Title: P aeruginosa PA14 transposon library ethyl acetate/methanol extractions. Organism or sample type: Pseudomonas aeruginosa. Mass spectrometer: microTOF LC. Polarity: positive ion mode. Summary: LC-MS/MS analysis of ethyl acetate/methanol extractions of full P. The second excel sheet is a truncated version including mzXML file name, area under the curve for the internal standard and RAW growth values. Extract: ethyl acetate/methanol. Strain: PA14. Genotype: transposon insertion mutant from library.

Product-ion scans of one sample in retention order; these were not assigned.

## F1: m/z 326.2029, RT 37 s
[98.0611]=207
[116.0721]=139
[152.0483]=70
[166.0893]=59
[173.0781]=70
[183.1514]=117
[213.1229]=999
[214.1281]=270
[270.0280]=70
[275.0896]=59

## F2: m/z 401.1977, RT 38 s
[70.0614]=172
[118.0843]=131
[138.0201]=114
[155.0830]=679
[169.1367]=169
[170.0558]=108
[205.0840]=323
[284.1284]=256
[302.1349]=999
[303.1380]=335

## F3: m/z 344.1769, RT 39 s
[70.0605]=258
[72.0774]=294
[84.0421]=125
[102.0519]=237
[116.0704]=744
[181.0959]=130
[183.1079]=125
[201.1202]=549
[202.1248]=130
[227.1012]=999

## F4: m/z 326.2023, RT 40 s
[70.0612]=76
[86.0915]=113
[116.0701]=174
[119.0209]=72
[181.0242]=78
[183.1474]=148
[211.0420]=67
[213.1207]=999
[214.1273]=139
[227.0869]=68

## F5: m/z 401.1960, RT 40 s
[70.0641]=204
[148.0556]=121
[155.0775]=199
[169.1339]=200
[205.0800]=123
[256.1299]=79
[284.1239]=92
[302.1348]=999
[303.1349]=177
[379.1712]=68

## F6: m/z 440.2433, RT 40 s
[70.0612]=178
[86.0997]=118
[130.0509]=135
[133.0554]=149
[147.0780]=693
[169.1303]=258
[227.1010]=346
[230.1145]=433
[244.1308]=999
[245.1314]=224

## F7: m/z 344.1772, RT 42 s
[72.0786]=181
[84.0440]=144
[102.0519]=190
[116.0704]=999
[156.1066]=100
[181.0969]=139
[201.1248]=765
[202.1250]=111
[227.1028]=699
[228.1092]=113

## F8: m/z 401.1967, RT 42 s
[127.0852]=108
[148.0580]=54
[155.0798]=235
[169.1277]=118
[170.1300]=74
[197.1356]=66
[205.0788]=137
[229.1593]=69
[302.1335]=999
[303.1366]=166

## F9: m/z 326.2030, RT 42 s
[86.0961]=129
[116.0695]=157
[130.0507]=77
[170.0802]=58
[181.1013]=67
[184.1506]=110
[199.0768]=71
[213.1238]=999
[214.1367]=183
[247.0444]=123

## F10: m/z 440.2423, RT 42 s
[70.0665]=137
[147.0778]=113
[169.1335]=193
[203.1041]=191
[213.0873]=131
[215.1359]=101
[227.1001]=178
[230.1161]=439
[244.1269]=999
[245.1315]=97

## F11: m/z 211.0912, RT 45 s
[138.1170]=56
[154.0586]=56
[168.0660]=584
[174.9779]=54
[182.0891]=100
[183.0916]=325
[193.0758]=119
[196.0648]=288
[197.0661]=167
[211.0888]=999

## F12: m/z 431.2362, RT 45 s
[146.0597]=176
[157.0957]=103
[171.1093]=148
[187.1556]=140
[188.0728]=109
[195.0770]=117
[199.0988]=260
[215.1452]=179
[217.1167]=999
[248.0472]=103

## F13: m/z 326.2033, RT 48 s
[70.0628]=117
[86.0938]=135
[116.0701]=151
[121.0600]=95
[176.0249]=95
[183.1521]=172
[197.0763]=103
[213.1257]=999
[214.1244]=127
[253.0110]=90

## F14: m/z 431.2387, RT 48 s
[152.1028]=101
[169.1338]=152
[171.1320]=67
[187.1440]=244
[215.1359]=78
[217.1204]=999
[218.1236]=76
[223.1561]=69
[245.0774]=73
[300.1734]=74

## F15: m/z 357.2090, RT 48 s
[70.0612]=118
[84.0398]=98
[147.0746]=483
[158.0077]=108
[174.0600]=110
[184.0900]=113
[211.1389]=98
[244.1284]=999
[293.0926]=95
[302.0981]=103

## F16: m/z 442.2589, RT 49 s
[140.0690]=521
[157.0957]=292
[184.1064]=276
[201.1145]=201
[213.1028]=197
[215.1378]=434
[218.1098]=146
[230.1147]=999
[244.1313]=509
[353.2544]=146

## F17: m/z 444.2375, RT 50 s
[70.0626]=97
[140.0722]=91
[147.0747]=86
[157.0924]=89
[185.1728]=121
[212.0995]=125
[213.0963]=126
[215.1399]=370
[230.1133]=999
[244.1330]=147

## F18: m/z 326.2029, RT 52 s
[70.0615]=113
[116.0674]=177
[145.0795]=83
[183.1487]=166
[213.1256]=999
[214.1264]=479
[229.1543]=75
[251.0278]=66
[252.0691]=72
[323.1021]=69

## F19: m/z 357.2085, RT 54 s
[130.0495]=449
[147.0746]=846
[148.0829]=156
[183.1502]=153
[227.1075]=189
[244.1290]=999
[245.1444]=117
[247.1388]=143
[279.9092]=109
[293.2017]=114

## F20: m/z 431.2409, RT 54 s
[70.0665]=137
[157.0956]=119
[171.1208]=85
[187.1427]=199
[188.0625]=82
[199.1167]=74
[217.1191]=999
[227.1443]=76
[332.1469]=121
[333.1350]=82

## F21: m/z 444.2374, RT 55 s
[86.0953]=107
[140.0720]=295
[184.1095]=272
[185.0953]=170
[185.1628]=286
[212.1066]=109
[213.0895]=260
[215.1412]=976
[230.1119]=999
[265.1369]=105

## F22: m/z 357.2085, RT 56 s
[87.0938]=43
[130.0463]=111
[147.0747]=154
[184.1505]=49
[185.1639]=124
[211.1254]=48
[227.1032]=173
[236.1173]=48
[244.1297]=999
[245.1314]=88

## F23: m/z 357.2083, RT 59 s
[70.0658]=67
[86.0913]=157
[98.0608]=65
[147.0789]=163
[185.1681]=85
[201.1687]=72
[227.0963]=235
[244.1299]=999
[245.1335]=70
[350.1106]=63

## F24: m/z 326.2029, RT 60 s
[86.0932]=165
[116.0689]=115
[183.0907]=90
[183.1459]=79
[184.1593]=79
[190.0356]=94
[199.1219]=77
[213.1229]=999
[214.1255]=242
[255.1040]=75

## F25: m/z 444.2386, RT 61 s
[86.0931]=145
[140.0710]=297
[147.0726]=131
[184.1079]=239
[185.0909]=179
[212.1057]=243
[213.0896]=257
[215.1420]=380
[230.1124]=999
[231.1121]=157

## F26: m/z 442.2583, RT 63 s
[140.0739]=97
[147.0747]=91
[212.0967]=107
[213.0903]=228
[215.1403]=329
[230.1130]=999
[231.1145]=230
[233.0648]=85
[244.1352]=180
[254.1175]=81

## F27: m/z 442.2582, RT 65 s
[70.0670]=96
[133.0605]=124
[147.0838]=71
[185.1615]=93
[213.0887]=239
[230.1130]=999
[231.1127]=53
[244.1260]=114
[326.1566]=65
[331.1650]=57

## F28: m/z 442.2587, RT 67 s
[101.0689]=42
[147.0744]=56
[185.1655]=114
[213.0841]=232
[216.0995]=56
[217.0785]=48
[230.1122]=999
[231.1114]=64
[244.1278]=228
[360.1034]=43

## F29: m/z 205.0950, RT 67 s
[91.0600]=215
[115.0548]=281
[118.0619]=601
[132.0763]=244
[142.0651]=255
[143.0743]=999
[144.0774]=481
[146.0583]=915
[159.0893]=292
[170.0565]=627

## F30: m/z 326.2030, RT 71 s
[70.0622]=282
[86.0973]=170
[116.0665]=146
[141.9941]=92
[172.0391]=68
[181.1354]=74
[183.1484]=87
[184.1591]=88
[213.1239]=999
[214.1338]=186

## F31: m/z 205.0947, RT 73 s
[115.0542]=371
[117.0614]=320
[118.0640]=987
[132.0819]=256
[142.0652]=289
[143.0725]=595
[144.0785]=324
[146.0597]=999
[147.0594]=251
[159.0914]=432

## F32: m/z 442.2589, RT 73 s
[86.0950]=67
[133.0610]=64
[147.0753]=70
[185.1640]=119
[213.0867]=168
[214.0805]=59
[229.1564]=73
[230.1149]=999
[231.1143]=109
[244.1297]=125

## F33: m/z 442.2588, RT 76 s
[86.0928]=80
[133.0572]=54
[185.1651]=54
[189.0699]=46
[213.0893]=125
[227.1060]=81
[230.1136]=999
[231.1203]=71
[244.1278]=114

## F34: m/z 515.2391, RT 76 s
[173.1053]=83
[186.1228]=209
[187.0682]=79
[197.1208]=86
[216.1278]=76
[244.1174]=81
[246.1032]=88
[249.1726]=79
[302.1325]=999
[303.1357]=153

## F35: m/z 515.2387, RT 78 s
[70.0630]=120
[155.0832]=183
[169.1024]=106
[170.0979]=56
[186.1277]=131
[187.1204]=81
[214.9299]=61
[285.1157]=59
[302.1320]=999
[304.1309]=57

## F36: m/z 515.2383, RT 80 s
[72.0814]=107
[127.0856]=151
[141.0990]=92
[155.0816]=146
[186.1259]=345
[187.0592]=94
[188.0822]=89
[302.1353]=999
[303.1396]=191
[401.1891]=89

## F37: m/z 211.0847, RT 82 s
[142.0243]=51
[168.0674]=999
[169.0696]=120
[179.0566]=48
[182.0801]=181
[183.0926]=468
[184.0918]=86
[196.0613]=125
[197.0673]=199
[211.0845]=732

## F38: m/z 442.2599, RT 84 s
[70.0620]=82
[86.0963]=48
[133.0611]=56
[185.1671]=127
[213.0890]=186
[230.1137]=999
[231.1193]=85
[244.1303]=69

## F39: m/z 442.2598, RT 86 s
[70.0631]=49
[86.0939]=81
[133.0589]=51
[185.1661]=111
[213.0906]=160
[230.1137]=999
[231.1185]=90
[244.1299]=119

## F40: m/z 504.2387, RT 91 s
[187.1013]=305
[199.0972]=82
[205.0112]=99
[217.0755]=132
[233.1201]=137
[242.1101]=91
[244.1297]=999
[261.1253]=135
[262.1254]=118
[294.1849]=110

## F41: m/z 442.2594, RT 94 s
[70.0600]=45
[147.0705]=147
[173.1286]=44
[185.1662]=141
[213.0868]=216
[227.1022]=72
[230.1115]=999
[231.1110]=97
[233.0643]=139
[244.1292]=230

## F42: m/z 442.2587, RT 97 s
[130.0474]=76
[147.0738]=100
[173.1244]=128
[185.1648]=115
[213.0920]=106
[230.1135]=999
[231.1173]=95
[233.0676]=257
[244.1305]=574
[245.1270]=90

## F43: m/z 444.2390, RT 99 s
[86.0913]=119
[130.0493]=133
[147.0765]=397
[173.1270]=234
[185.1622]=150
[213.0882]=145
[230.1129]=555
[231.1192]=130
[233.0664]=327
[244.1287]=999

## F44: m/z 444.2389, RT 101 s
[70.0598]=92
[86.0935]=74
[147.0721]=217
[173.1275]=211
[201.1201]=96
[227.1012]=89
[230.1134]=328
[233.0685]=103
[244.1289]=999
[245.1287]=123

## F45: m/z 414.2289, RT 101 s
[143.1175]=139
[155.0807]=106
[172.1477]=103
[198.1333]=97
[213.1185]=225
[227.7785]=117
[244.1303]=999
[245.1343]=120
[246.1331]=120
[367.1288]=97

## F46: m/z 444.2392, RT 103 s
[70.0650]=65
[128.1098]=58
[130.0511]=122
[147.0768]=208
[173.1291]=206
[213.0931]=53
[227.1036]=105
[230.1121]=197
[244.1293]=999
[245.1338]=167

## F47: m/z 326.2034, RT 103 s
[70.0624]=127
[86.0973]=140
[116.0768]=85
[144.0599]=62
[175.0874]=66
[176.0248]=62
[211.1436]=64
[213.1245]=999
[284.2126]=62
[296.1778]=66

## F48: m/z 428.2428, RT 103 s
[147.0749]=326
[157.1300]=92
[203.0989]=60
[211.1150]=50
[214.1214]=71
[217.1204]=50
[227.1006]=125
[244.1282]=999
[245.1248]=140
[269.1582]=50

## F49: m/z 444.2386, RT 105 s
[70.0617]=51
[130.0474]=88
[147.0752]=242
[173.1281]=178
[197.1271]=59
[214.1270]=45
[227.1036]=95
[230.1127]=116
[244.1295]=999
[245.1353]=100

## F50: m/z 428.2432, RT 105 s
[130.0471]=69
[147.0760]=384
[157.1334]=104
[198.1244]=65
[217.1195]=49
[227.1019]=128
[244.1292]=999
[245.1345]=113

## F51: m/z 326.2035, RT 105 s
[70.0631]=215
[86.0988]=166
[116.0729]=189
[169.1336]=93
[183.1483]=166
[185.1637]=125
[200.1211]=93
[213.1227]=999
[214.1285]=228
[229.1563]=122

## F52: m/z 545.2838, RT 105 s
[119.0803]=173
[199.1073]=173
[212.1029]=127
[213.0861]=233
[215.1386]=990
[216.1414]=146
[230.1119]=999
[314.1376]=111
[316.1872]=227
[331.1573]=180

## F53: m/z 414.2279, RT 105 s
[70.0638]=183
[86.0935]=132
[130.0450]=177
[143.1147]=201
[147.0732]=518
[213.1225]=431
[214.1279]=155
[215.1262]=114
[227.1032]=467
[244.1276]=999

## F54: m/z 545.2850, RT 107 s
[119.0821]=345
[195.0772]=158
[199.1066]=104
[202.1194]=88
[213.0886]=94
[215.1383]=999
[216.1438]=108
[230.1132]=898
[316.1894]=219
[331.1627]=318

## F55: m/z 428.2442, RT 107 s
[70.0628]=82
[86.0955]=128
[130.0490]=289
[147.0754]=236
[157.1290]=87
[181.0980]=44
[217.1180]=92
[227.1037]=114
[244.1286]=999
[245.1255]=52

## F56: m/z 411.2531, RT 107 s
[70.0647]=99
[130.0431]=98
[147.0737]=348
[171.1446]=233
[213.1230]=999
[214.1242]=88
[227.1064]=146
[242.0946]=61
[244.1245]=406
[292.1760]=63

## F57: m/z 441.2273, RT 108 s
[169.1285]=794
[197.1293]=402
[203.1016]=177
[213.1214]=243
[227.1013]=999
[229.1476]=266
[230.1146]=692
[231.1016]=249
[244.1254]=599
[326.1664]=330

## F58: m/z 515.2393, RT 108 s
[70.0610]=227
[112.0805]=149
[148.0596]=251
[155.0821]=361
[186.1235]=177
[205.0837]=269
[209.0921]=227
[215.1354]=191
[235.1189]=128
[302.1325]=999

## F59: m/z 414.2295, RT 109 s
[130.0488]=106
[143.1178]=97
[147.0757]=447
[171.1497]=41
[213.1236]=202
[227.1040]=139
[244.1306]=999
[245.1301]=71

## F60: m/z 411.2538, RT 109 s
[86.0957]=82
[116.0698]=165
[130.0500]=121
[143.1152]=73
[147.0756]=402
[171.1448]=60
[213.1250]=467
[214.1255]=67
[227.1042]=172
[244.1302]=999

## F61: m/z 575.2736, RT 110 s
[120.0802]=337
[198.1244]=141
[217.1324]=758
[226.1164]=190
[234.1032]=217
[244.1295]=270
[245.1234]=630
[313.1528]=190
[331.1633]=327
[428.2126]=999

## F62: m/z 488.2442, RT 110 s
[147.0753]=364
[182.0412]=197
[217.1300]=535
[229.1549]=449
[241.0892]=98
[244.1288]=999
[245.1275]=288
[247.1277]=95
[341.1809]=494
[373.1672]=89

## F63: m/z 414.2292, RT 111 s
[70.0624]=111
[86.0933]=61
[116.0690]=153
[130.0502]=97
[147.0751]=320
[171.1447]=71
[213.1220]=749
[214.1249]=153
[244.1292]=999
[245.1304]=67

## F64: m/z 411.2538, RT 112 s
[70.0611]=59
[116.0691]=92
[147.0769]=137
[171.1488]=157
[213.1230]=999
[214.1266]=86
[244.1290]=208

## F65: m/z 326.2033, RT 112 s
[86.0924]=135
[116.0714]=70
[171.0707]=107
[183.1512]=97
[213.1245]=999
[214.1259]=390
[215.1405]=87
[219.2219]=67
[255.1435]=105
[272.1311]=125

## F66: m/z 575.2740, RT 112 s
[120.0816]=283
[198.1235]=164
[217.1326]=896
[226.1201]=176
[234.1124]=159
[245.1278]=624
[331.1614]=609
[332.1592]=195
[428.2160]=999
[429.2172]=179

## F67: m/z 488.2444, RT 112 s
[120.0795]=321
[147.0741]=160
[182.0444]=481
[217.1359]=506
[229.1531]=999
[244.1288]=622
[245.1293]=255
[263.0705]=104
[341.1812]=689
[342.1853]=120

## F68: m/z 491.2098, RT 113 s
[171.0745]=151
[182.0445]=496
[183.1521]=79
[229.1557]=999
[230.1546]=155
[244.1301]=242
[245.1302]=93
[246.0434]=86
[263.0706]=135
[341.1843]=134

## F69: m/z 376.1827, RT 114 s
[70.0629]=201
[84.0807]=208
[136.0758]=417
[153.0990]=226
[155.0820]=205
[181.0945]=311
[229.1613]=251
[233.1287]=999
[240.1313]=265
[312.1900]=459

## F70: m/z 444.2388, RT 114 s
[70.0622]=194
[130.0513]=107
[147.0759]=353
[173.1281]=210
[174.1291]=82
[227.1016]=121
[230.1128]=128
[244.1298]=999
[245.1211]=182
[263.1052]=87

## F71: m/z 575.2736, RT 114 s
[115.0842]=177
[120.0810]=503
[195.1112]=193
[217.1312]=830
[226.1177]=265
[244.1303]=208
[245.1285]=359
[331.1606]=608
[428.2126]=999
[429.2239]=215

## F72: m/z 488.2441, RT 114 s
[70.0622]=171
[120.0800]=258
[147.0777]=198
[171.0744]=202
[182.0450]=465
[217.1344]=484
[229.1520]=752
[244.1292]=999
[245.1264]=189
[341.1787]=564

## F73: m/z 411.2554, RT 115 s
[116.0694]=156
[171.1483]=93
[213.1246]=999
[214.1261]=113

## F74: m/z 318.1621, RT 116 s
[84.0807]=123
[102.0905]=109
[125.0718]=101
[130.0686]=165
[153.1010]=167
[173.1285]=164
[227.1182]=449
[255.1169]=189
[300.1702]=999
[301.1737]=171

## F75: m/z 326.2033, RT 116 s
[70.0626]=118
[86.0944]=115
[116.0704]=241
[183.1482]=205
[185.1609]=84
[198.0887]=52
[213.1228]=999
[214.1333]=84
[215.1390]=54
[229.1537]=120

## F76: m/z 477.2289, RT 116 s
[70.0632]=73
[150.0538]=134
[151.0613]=227
[157.0961]=322
[168.0661]=97
[214.0538]=305
[217.1171]=92
[229.1554]=999
[230.1608]=86
[249.0912]=212

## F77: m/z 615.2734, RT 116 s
[150.0576]=107
[209.0926]=90
[222.1241]=81
[240.1358]=148
[247.1112]=999
[248.1129]=144
[249.1069]=92
[351.1679]=94
[369.1732]=213
[615.2809]=106

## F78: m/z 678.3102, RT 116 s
[147.0779]=138
[235.0827]=346
[244.1308]=999
[304.1071]=260
[305.1094]=194
[322.1146]=591
[407.2039]=368
[417.1831]=144
[435.1980]=468
[436.2011]=190

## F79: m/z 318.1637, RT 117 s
[84.0792]=131
[120.0801]=225
[125.0699]=253
[147.1126]=146
[153.0998]=230
[181.0974]=170
[227.1189]=350
[244.1650]=214
[300.1713]=999
[301.1694]=140

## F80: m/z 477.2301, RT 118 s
[150.0573]=125
[151.0587]=198
[157.0944]=573
[185.0828]=102
[214.0497]=370
[217.0986]=104
[229.1547]=999
[230.1513]=310
[249.0905]=279
[358.1658]=98

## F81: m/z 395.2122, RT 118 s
[70.0619]=134
[110.0694]=508
[138.0645]=202
[155.0923]=555
[208.1082]=248
[217.1164]=655
[221.1064]=148
[249.1003]=464
[266.1260]=999
[267.1308]=137

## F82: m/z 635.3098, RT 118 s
[181.0969]=365
[244.1608]=759
[245.0979]=854
[328.1626]=335
[341.1844]=301
[374.1628]=247
[391.2304]=257
[392.1643]=999
[571.3271]=249
[635.3193]=447

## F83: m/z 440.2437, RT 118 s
[167.0785]=325
[183.1470]=373
[184.1098]=423
[196.0604]=301
[211.1463]=282
[212.1034]=999
[229.1550]=351
[286.1635]=500
[309.1445]=301
[327.1628]=555

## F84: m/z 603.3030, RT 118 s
[136.0719]=166
[147.0758]=198
[169.1330]=179
[197.1271]=154
[215.1385]=73
[227.1024]=67
[244.1303]=999
[245.1292]=105
[261.1232]=98
[407.1892]=79

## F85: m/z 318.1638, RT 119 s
[84.0792]=220
[120.0777]=167
[130.0710]=196
[147.1110]=235
[181.0961]=194
[227.1183]=402
[244.1656]=451
[255.1108]=174
[300.1708]=999
[301.1707]=244

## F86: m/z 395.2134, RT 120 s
[86.0935]=121
[110.0703]=759
[155.0920]=477
[207.1224]=138
[217.1191]=410
[221.1015]=118
[249.0983]=392
[266.1251]=999
[345.1661]=164
[363.1821]=133

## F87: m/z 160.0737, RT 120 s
[89.0378]=40
[91.0519]=66
[92.0460]=46
[115.0558]=66
[117.0555]=101
[118.0642]=98
[130.0617]=57
[132.0905]=44
[145.0562]=45
[160.0764]=999

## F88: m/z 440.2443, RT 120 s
[184.1075]=289
[195.0799]=227
[196.0631]=228
[212.1025]=999
[213.0976]=336
[227.1046]=247
[229.1573]=275
[230.1197]=254
[310.1402]=282
[327.1644]=382

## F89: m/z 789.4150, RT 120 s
[110.0697]=274
[155.0941]=565
[217.1182]=242
[249.0986]=402
[266.1238]=949
[314.1707]=999
[315.1652]=213
[476.2616]=786
[524.3028]=352
[789.4244]=315

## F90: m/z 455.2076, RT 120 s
[84.0456]=70
[102.0518]=69
[169.1351]=63
[181.0926]=59
[195.0753]=82
[211.1469]=68
[215.1398]=999
[216.1418]=127
[224.1092]=53
[245.1101]=141

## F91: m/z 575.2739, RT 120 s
[120.0800]=283
[216.1031]=246
[217.1358]=768
[226.1180]=271
[229.1501]=202
[234.1181]=202
[245.1284]=541
[331.1588]=489
[342.1761]=187
[428.2127]=999

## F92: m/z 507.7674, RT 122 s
[110.0709]=306
[191.0810]=267
[217.1186]=999
[235.1213]=209
[266.1241]=504
[314.1718]=597
[345.1689]=297
[346.1541]=299
[363.1770]=428
[474.2095]=425

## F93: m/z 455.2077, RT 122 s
[70.0637]=57
[167.0817]=82
[169.1304]=72
[195.0766]=134
[213.0860]=65
[215.1398]=999
[216.1420]=105
[241.0847]=49

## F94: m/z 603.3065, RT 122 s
[136.0754]=51
[147.0751]=126
[169.1351]=81
[197.1270]=167
[233.1292]=63
[244.1294]=999
[245.1337]=103
[261.1248]=98
[407.1917]=67
[603.3132]=62

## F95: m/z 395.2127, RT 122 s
[70.0682]=283
[110.0697]=945
[155.0931]=823
[217.1157]=452
[221.1013]=243
[245.1150]=240
[249.1031]=547
[266.1258]=999
[267.1231]=230
[328.1480]=236

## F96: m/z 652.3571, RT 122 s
[208.1087]=138
[211.1444]=67
[217.1180]=271
[226.1171]=58
[276.1708]=110
[314.1732]=999
[315.1731]=139
[322.1774]=98
[339.2020]=153
[634.3570]=117

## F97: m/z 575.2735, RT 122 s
[120.0821]=463
[213.0879]=342
[215.1407]=346
[217.1321]=999
[226.1177]=522
[230.1132]=787
[244.1279]=379
[245.1286]=681
[331.1626]=849
[428.2127]=973

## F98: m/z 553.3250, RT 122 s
[147.0768]=75
[183.1482]=182
[201.1221]=74
[211.1430]=280
[215.1424]=83
[229.1567]=74
[244.1306]=999
[245.1270]=108
[310.2147]=82
[327.1695]=65

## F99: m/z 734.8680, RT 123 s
[70.0652]=235
[181.0993]=172
[183.1441]=136
[215.1382]=520
[217.1168]=234
[237.1173]=134
[314.1725]=999
[315.1761]=138
[328.6883]=122
[351.1798]=128

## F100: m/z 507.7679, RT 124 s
[110.0708]=239
[155.0910]=203
[208.1074]=256
[217.1172]=999
[266.1245]=457
[314.1689]=790
[345.1689]=215
[346.1531]=221
[363.1793]=291
[474.2143]=270

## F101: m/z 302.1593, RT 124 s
[70.0633]=999
[98.0602]=439
[130.0507]=604
[136.0759]=737
[147.0774]=579
[169.1319]=983
[197.1289]=905
[227.1017]=594
[233.1309]=887
[244.1302]=532

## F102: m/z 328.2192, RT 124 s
[70.0637]=319
[86.0914]=176
[116.0712]=189
[181.0968]=182
[183.1458]=624
[213.1262]=380
[215.1390]=692
[216.1407]=170
[229.1540]=999
[230.1542]=247

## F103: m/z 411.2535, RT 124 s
[70.0664]=169
[72.0778]=101
[86.0934]=113
[110.0705]=160
[116.0733]=123
[171.1433]=160
[213.1217]=999
[214.1309]=148
[215.1379]=109
[233.1004]=99

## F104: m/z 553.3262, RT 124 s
[147.0746]=82
[183.1496]=103
[211.1442]=246
[212.1076]=162
[227.1031]=78
[244.1296]=999
[245.1307]=115
[310.2061]=97
[343.2003]=63
[407.2658]=50

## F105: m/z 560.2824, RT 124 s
[203.1029]=273
[204.1072]=51
[217.1186]=999
[218.1208]=127
[231.0980]=629
[244.1297]=41
[245.1163]=55
[330.2036]=48

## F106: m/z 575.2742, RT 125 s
[217.1323]=999
[218.1331]=152
[226.1195]=262
[234.1083]=141
[244.1277]=225
[245.1302]=488
[314.1310]=122
[331.1610]=488
[428.2140]=656
[429.2161]=146

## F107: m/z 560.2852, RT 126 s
[203.1038]=341
[204.1046]=42
[217.1194]=999
[218.1222]=69
[231.0975]=503
[245.1133]=47

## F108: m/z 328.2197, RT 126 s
[70.0636]=135
[86.0912]=70
[116.0699]=114
[120.0801]=56
[181.0983]=63
[183.1499]=101
[213.1219]=173
[215.1400]=226
[229.1551]=999
[230.1571]=186

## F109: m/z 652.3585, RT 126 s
[208.1062]=118
[217.1190]=265
[276.1746]=104
[314.1723]=999
[315.1743]=168
[321.1891]=85
[322.1747]=96
[339.2041]=191
[634.3528]=116
[635.3487]=70

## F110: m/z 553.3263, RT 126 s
[147.0740]=106
[183.1492]=127
[197.1284]=42
[201.1234]=70
[211.1466]=228
[212.1040]=234
[229.1537]=65
[244.1308]=999
[245.1295]=101
[327.1652]=98

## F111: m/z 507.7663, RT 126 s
[155.0950]=303
[213.1235]=647
[217.1158]=999
[235.1214]=223
[237.1215]=235
[249.1052]=223
[314.1721]=384
[363.1760]=444
[473.2312]=329
[474.2120]=306

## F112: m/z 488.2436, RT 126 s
[120.0786]=323
[130.0535]=118
[183.1505]=119
[217.1332]=557
[218.1425]=112
[244.1282]=747
[245.1248]=310
[246.1257]=112
[261.1343]=122
[341.1798]=999

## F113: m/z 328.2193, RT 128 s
[70.0647]=179
[84.0408]=81
[86.0949]=90
[116.0705]=94
[183.1467]=155
[208.1077]=53
[213.1245]=72
[215.1398]=999
[216.1441]=94
[229.1560]=328

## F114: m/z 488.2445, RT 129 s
[86.0942]=71
[120.0815]=259
[147.0746]=119
[217.1323]=531
[218.1348]=86
[227.1097]=71
[244.1294]=772
[245.1167]=999
[254.1489]=83
[341.1839]=458

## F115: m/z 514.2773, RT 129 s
[155.0811]=601
[187.0705]=420
[197.1304]=288
[213.1243]=247
[243.1340]=516
[261.1458]=266
[284.1273]=999
[383.1920]=280
[415.2221]=855
[416.2230]=330

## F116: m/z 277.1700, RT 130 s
[70.0619]=331
[84.0420]=273
[86.0945]=272
[130.0513]=272
[169.1329]=429
[183.1486]=999
[197.1246]=158
[211.1453]=347
[227.1023]=204
[244.1305]=218

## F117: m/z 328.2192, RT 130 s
[70.0630]=316
[116.0700]=319
[146.0267]=218
[185.1584]=126
[190.0326]=119
[207.1006]=149
[215.1384]=999
[216.1385]=266
[226.1210]=119
[229.1581]=306

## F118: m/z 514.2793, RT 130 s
[155.0817]=484
[159.0756]=188
[187.0711]=186
[197.1275]=260
[243.1355]=260
[256.1282]=170
[284.1244]=999
[302.1328]=164
[318.1670]=168
[415.2192]=945
